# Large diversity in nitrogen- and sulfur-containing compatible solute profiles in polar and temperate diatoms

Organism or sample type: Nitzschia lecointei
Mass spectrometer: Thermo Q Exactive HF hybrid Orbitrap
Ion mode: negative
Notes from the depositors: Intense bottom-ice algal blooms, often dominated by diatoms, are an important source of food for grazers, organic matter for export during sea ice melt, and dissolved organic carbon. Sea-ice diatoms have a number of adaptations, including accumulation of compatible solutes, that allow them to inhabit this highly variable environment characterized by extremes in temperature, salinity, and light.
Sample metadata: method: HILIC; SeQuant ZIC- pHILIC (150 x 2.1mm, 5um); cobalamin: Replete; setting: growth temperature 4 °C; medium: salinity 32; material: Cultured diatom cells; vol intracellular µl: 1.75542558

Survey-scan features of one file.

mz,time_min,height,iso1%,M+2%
90.970,16.57,1.3e6,-,-
60.983,16.57,1.1e6,-,-
61.115,16.57,7.6e5,-,-
106.040,16.65,6.3e6,-,-
60.983,16.77,1.1e6,-,-
60.869,16.79,7.6e5,-,-
90.970,16.80,1.4e6,-,-
60.983,16.85,1.1e6,-,-
61.000,16.91,1.3e6,-,-
106.040,16.93,4.0e6,-,-
107.035,16.99,3.6e6,-,-
83.024,16.99,2.9e6,-,-
65.013,16.99,1.6e6,-,-
122.035,16.99,1.1e6,-,-
163.062,16.99,1.0e6,-,-
82.029,16.99,9.6e5,-,-
121.051,16.99,9.2e5,-,-
131.035,16.99,9.1e5,-,-
61.001,17.02,1.2e6,-,-
94.979,17.08,1.6e6,-,-
106.040,17.16,8.2e6,6,2
107.035,17.16,3.0e6,4,-
109.040,17.16,2.9e6,-,-
145.051,17.16,1.3e6,-,-
65.013,17.16,1.2e6,-,-
68.013,17.16,1.1e6,-,-
136.051,17.16,1.1e6,-,-
92.024,17.16,1.0e6,-,-
148.051,17.16,9.3e5,-,-
122.035,17.16,9.2e5,-,-
134.035,17.16,7.9e5,-,-
60.869,17.16,7.1e5,-,-
90.970,17.23,1.3e6,-,-
61.001,17.23,1.1e6,-,-
60.983,17.34,1.3e6,-,-
60.967,17.39,7.2e5,-,-
60.869,17.42,7.0e5,-,-
65.013,17.53,1.5e6,-,-
96.959,17.57,1.7e6,-,-
60.983,17.57,1.1e6,-,-
61.000,17.62,1.2e6,-,-
107.035,17.64,3.6e6,-,-
109.040,17.64,2.3e6,-,-
131.035,17.64,1.1e6,-,-
118.040,17.64,9.3e5,-,-
121.051,17.64,8.9e5,-,-
130.040,17.64,7.8e5,-,-
60.983,17.70,1.2e6,-,-
60.869,17.76,7.5e5,-,-
118.040,17.78,7.1e5,-,-
106.040,17.89,8.3e6,5,-
107.035,17.89,3.1e6,-,-
109.040,17.89,2.5e6,5,-
83.024,17.89,2.3e6,-,-
132.056,17.89,1.5e6,11,-
91.029,17.89,1.4e6,-,-
145.051,17.89,1.1e6,-,-
136.051,17.89,8.4e5,-,-
92.024,17.89,8.4e5,-,-
122.035,17.89,8.4e5,-,-
65.013,17.89,8.2e5,-,-
163.062,17.89,7.9e5,-,-
148.051,17.89,7.7e5,-,-
134.035,17.89,7.6e5,-,-
82.029,17.90,7.7e5,-,-
121.051,17.90,7.1e5,-,-
60.983,17.95,1.2e6,-,-
60.983,18.09,1.1e6,-,-
61.000,18.14,1.2e6,-,-
68.013,18.14,8.7e5,-,-
96.959,18.25,1.6e6,-,-
61.001,18.28,1.1e6,-,-
65.013,18.28,1.1e6,-,-
122.035,18.28,8.8e5,-,-
109.040,18.33,2.1e6,-,-
96.959,18.33,1.5e6,-,-
60.983,18.36,1.2e6,-,-
60.983,18.42,1.2e6,-,-
148.051,18.55,8.2e5,-,-
60.983,18.64,1.2e6,-,-
106.040,18.66,8.0e6,-,-
107.035,18.66,2.7e6,-,-
131.035,18.66,8.0e5,-,-
109.040,18.67,2.1e6,7,-
131.082,18.70,1.4e6,-,-
61.001,18.70,1.2e6,-,-
60.967,18.72,9.4e5,-,-
173.104,18.76,4.7e6,8,-
60.869,18.82,7.7e5,-,-
107.035,18.85,1.7e6,-,-
109.040,18.87,2.6e6,-,-
90.970,18.89,1.6e6,-,-
92.024,18.93,8.7e5,-,-
68.013,18.95,1.1e6,-,-
82.029,18.95,8.7e5,-,-
134.035,18.95,8.0e5,-,-
60.983,18.96,1.2e6,-,-
60.869,18.98,7.3e5,-,-
132.056,18.99,1.6e6,-,-
60.982,19.10,9.0e5,-,-
61.115,19.10,7.7e5,-,-
65.013,19.12,1.3e6,-,-
94.979,19.24,1.3e6,-,-
90.970,19.25,1.6e6,-,-
61.001,19.27,1.0e6,-,-
61.017,19.27,7.1e5,-,-
60.967,19.28,1.0e6,-,-
65.013,19.33,1.6e6,-,-
62.996,19.39,7.3e6,-,-
109.040,19.47,2.3e6,-,-
60.008,19.49,1.8e6,-,-
60.983,19.49,1.2e6,-,-
74.993,19.52,2.0e6,-,-
61.000,19.55,1.2e6,-,-
136.051,19.59,1.1e6,-,-
60.983,19.61,9.2e5,-,-
60.983,19.64,1.0e6,-,-
90.970,19.73,1.7e6,-,-
109.040,19.78,3.3e6,-,-
107.035,19.78,3.1e6,5,-
83.024,19.78,3.0e6,-,-
68.013,19.78,1.3e6,-,-
122.035,19.78,1.2e6,-,-
148.051,19.78,1.1e6,-,-
65.013,19.80,1.4e6,-,-
66.009,19.80,7.9e5,-,-
60.984,19.81,1.0e6,-,-
109.040,19.86,2.3e6,-,-
61.001,19.87,1.1e6,-,-
60.869,19.87,7.2e5,-,-
61.000,19.94,1.2e6,-,-
60.983,20.00,1.2e6,-,-
60.967,20.12,7.1e5,-,-
61.001,20.20,1.1e6,-,-
61.000,20.26,1.2e6,-,-
65.013,20.30,1.3e6,-,-
66.009,20.30,7.7e5,-,-
60.983,20.33,9.1e5,-,-
106.040,20.36,9.1e6,-,-
109.040,20.36,3.3e6,-,-
132.056,20.36,1.9e6,-,-
90.970,20.36,1.8e6,-,-
148.051,20.36,1.0e6,-,-
131.035,20.36,1.0e6,-,-
122.035,20.36,9.8e5,-,-
105.045,20.36,9.2e5,-,-
121.051,20.36,7.9e5,-,-
107.035,20.37,3.6e6,-,-
120.056,20.37,9.1e5,-,-
118.040,20.37,8.1e5,-,-
130.040,20.37,7.4e5,-,-
60.869,20.42,7.4e5,-,-
107.024,20.42,7.2e5,-,-
109.040,20.51,3.1e6,-,-
83.024,20.58,3.5e6,-,-
68.013,20.58,1.6e6,-,-
65.013,20.58,1.6e6,-,-
60.983,20.58,1.1e6,-,-
66.009,20.58,7.9e5,-,-
95.024,20.58,7.6e5,-,-
65.997,20.58,7.0e5,-,-
60.983,20.66,1.2e6,-,-
60.983,20.72,1.2e6,-,-
61.115,20.72,8.1e5,-,-
60.983,20.89,1.1e6,-,-
60.869,20.89,7.0e5,-,-
90.970,20.94,1.8e6,-,-
107.036,21.00,1.8e6,-,-
156.012,21.01,8.7e6,-,-
60.983,21.01,1.3e6,-,-
130.040,21.01,7.1e5,-,-
118.040,21.03,7.7e5,-,-
106.040,21.08,9.9e6,6,-
109.040,21.08,3.7e6,-,-
145.051,21.08,2.1e6,7,-
66.009,21.08,1.3e6,-,-
163.062,21.08,1.2e6,-,-
134.035,21.08,1.1e6,-,-
107.024,21.08,9.8e5,-,-
150.066,21.08,8.4e5,-,-
108.019,21.08,7.9e5,-,-
61.001,21.11,1.4e6,-,-
74.993,21.14,2.2e6,-,-
90.970,21.15,1.9e6,-,-
60.869,21.15,7.1e5,-,-
60.983,21.17,1.1e6,-,-
60.869,21.20,7.9e5,-,-
60.984,21.22,9.0e5,-,-
61.000,21.23,1.2e6,-,-
109.040,21.33,2.5e6,-,-
61.001,21.37,1.2e6,-,-
329.206,21.43,7.9e5,-,-
61.115,21.45,8.0e5,-,-
60.869,21.45,7.3e5,-,-
61.001,21.48,1.2e6,-,-
107.035,21.51,2.6e6,-,-
